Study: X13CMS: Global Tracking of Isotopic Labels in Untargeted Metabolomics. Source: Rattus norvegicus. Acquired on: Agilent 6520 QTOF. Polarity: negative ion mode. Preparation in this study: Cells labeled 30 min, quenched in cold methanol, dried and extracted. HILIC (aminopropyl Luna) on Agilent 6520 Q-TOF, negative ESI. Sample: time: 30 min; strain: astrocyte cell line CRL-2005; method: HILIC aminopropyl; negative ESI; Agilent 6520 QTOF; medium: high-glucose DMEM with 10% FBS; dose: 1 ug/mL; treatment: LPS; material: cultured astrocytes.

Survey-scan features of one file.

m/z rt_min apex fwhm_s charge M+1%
701.905 18.57 2.9e3 11 - -
398.890 18.59 1.0e4 84 - -
365.053 18.59 6.5e3 24 - -
506.013 18.59 4.1e3 24 - -
342.009 18.59 3.9e3 63 - -
518.006 18.59 3.4e3 9 - -
761.878 18.59 3.0e3 9 - -
176.927 18.60 3.9e3 110 - -
600.018 18.60 3.1e3 15 - -
669.090 18.60 2.6e3 22 - -
678.813 18.62 5.2e3 65 - -
499.036 18.62 4.6e3 83 - -
680.814 18.62 3.9e3 29 - -
540.847 18.62 3.0e3 26 - -
892.872 18.62 2.5e3 11 - -
422.014 18.63 1.2e4 58 - -
504.015 18.63 9.9e3 55 - -
447.054 18.63 6.5e3 25 - -
538.852 18.63 5.9e3 76 - -
563.968 18.63 3.5e3 48 - -
581.038 18.63 3.0e3 70 - -
417.034 18.65 6.6e3 60 - -
335.031 18.65 6.2e3 62 - -
283.053 18.65 4.4e3 41 - -
518.017 18.65 4.0e3 21 - -
701.914 18.65 3.0e3 13 - -
207.067 18.66 9.5e3 227 - -
566.037 18.66 8.0e3 31 - -
623.990 18.66 4.9e3 45 - -
588.003 18.66 3.5e3 12 - -
484.971 18.66 3.1e3 29 - -
619.931 18.66 2.9e3 5 - -
484.035 18.68 1.0e4 31 - -
648.036 18.68 6.2e3 22 - -
643.967 18.68 4.9e3 20 - -
730.029 18.68 4.5e3 15 - -
681.957 18.68 3.9e3 10 - -
727.940 18.68 3.5e3 15 - -
320.032 18.70 1.2e4 41 1 13
285.098 18.70 7.9e3 228 - -
705.986 18.70 4.2e3 13 - -
821.888 18.70 2.9e3 8 - -
403.028 18.70 2.9e3 27 - -
402.033 18.71 1.3e4 38 - -
436.018 18.71 5.2e3 28 - -
400.888 18.71 3.7e3 62 - -
214.008 18.71 3.6e3 12 - -
763.944 18.71 3.2e3 16 - -
192.066 18.71 3.0e3 46 - -
736.771 18.71 2.8e3 15 - -
190.014 18.73 1.3e4 34 - -
599.948 18.73 3.9e3 15 - -
272.016 18.73 3.4e3 43 - -
683.940 18.73 2.6e3 23 - -
738.782 18.73 2.6e3 8 - -
175.041 18.74 9.8e3 45 - -
354.017 18.74 4.8e3 33 - -
761.867 18.74 3.0e3 16 - -
787.952 18.74 2.5e3 7 - -
316.887 18.76 1.4e4 82 - -
377.990 18.76 7.6e3 50 - -
459.991 18.76 7.2e3 53 - -
561.971 18.76 5.0e3 55 - -
423.091 18.76 4.8e3 29 - -
587.091 18.76 3.6e3 29 - -
676.816 18.76 3.6e3 60 - -
461.068 18.76 3.2e3 40 - -
598.807 18.76 3.0e3 47 - -
715.849 18.76 3.0e3 17 - -
601.948 18.76 2.8e3 36 - -
193.053 18.77 8.5e3 230 - -
749.987 18.77 4.2e3 6 - -
705.974 18.77 3.6e3 9 - -
659.900 18.77 2.8e3 34 - -
741.895 18.77 2.7e3 26 - -
541.991 18.79 6.2e3 47 - -
174.930 18.79 5.8e3 105 - -
505.092 18.79 4.5e3 30 - -
481.969 18.79 4.0e3 54 - -
633.879 18.79 2.9e3 8 - -
799.865 18.79 2.7e3 9 - -
396.893 18.81 9.8e3 82 - -
271.084 18.81 5.4e3 39 - -
341.091 18.81 4.5e3 34 - -
703.904 18.81 3.3e3 29 - -
379.067 18.81 3.3e3 40 - -
379.987 18.81 3.2e3 51 - -
314.890 18.82 1.4e4 81 - -
238.029 18.82 8.1e3 51 - -
424.011 18.82 4.4e3 59 - -
599.955 18.82 4.0e3 7 - -
596.810 18.82 3.9e3 60 - -
681.946 18.82 3.7e3 5 - -
540.851 18.82 3.1e3 55 - -
435.947 18.84 4.7e3 46 - -
536.853 18.84 4.6e3 69 - -
657.896 18.84 3.3e3 16 - -
635.863 18.84 2.9e3 19 - -
775.840 18.84 2.5e3 10 1 62
318.885 18.85 4.8e3 70 - -
